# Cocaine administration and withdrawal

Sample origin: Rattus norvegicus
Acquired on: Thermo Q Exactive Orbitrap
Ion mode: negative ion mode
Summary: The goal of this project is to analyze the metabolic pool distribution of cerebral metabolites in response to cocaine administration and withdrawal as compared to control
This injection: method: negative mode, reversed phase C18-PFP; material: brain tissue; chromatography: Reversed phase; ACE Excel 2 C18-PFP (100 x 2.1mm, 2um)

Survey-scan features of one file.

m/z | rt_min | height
632.5 | 5.23 | 7.2e3
604.4 | 5.23 | 7.2e3
452.5 | 5.23 | 6.9e3
652.5 | 5.23 | 6.1e3
439.3 | 5.23 | 3.4e4
435.1 | 5.23 | 2.6e4
604.9 | 5.23 | 2.4e4
905.9 | 5.23 | 1.3e4
829.6 | 5.23 | 1.3e4
777.3 | 5.23 | 1.2e4
826.3 | 5.23 | 1.2e4
964.3 | 5.23 | 9.5e3
740.4 | 5.23 | 9.1e3
961.8 | 5.23 | 8.5e3
735.6 | 5.23 | 8.4e3
958.1 | 5.23 | 8.4e3
539.3 | 5.23 | 8.3e3
582.2 | 5.23 | 7.8e3
177.2 | 5.23 | 7.7e3
161.1 | 5.23 | 7.1e3
486.4 | 5.23 | 6.9e3
376.3 | 5.23 | 6.9e3
608.5 | 5.23 | 6.7e3
989.5 | 5.23 | 6.5e3
573.5 | 5.23 | 5.4e3
463.8 | 5.24 | 2.6e4
369.1 | 5.24 | 2.5e4
656.4 | 5.24 | 2.1e4
473.5 | 5.24 | 1.8e4
474.3 | 5.24 | 1.8e4
806.2 | 5.24 | 1.8e4
834.4 | 5.24 | 1.7e4
781.2 | 5.24 | 1.7e4
841.1 | 5.24 | 1.6e4
952.9 | 5.24 | 1.6e4
879.7 | 5.24 | 1.3e4
903.2 | 5.24 | 1.3e4
548.2 | 5.24 | 1.2e4
205.1 | 5.24 | 1.2e4
516.3 | 5.24 | 1.2e4
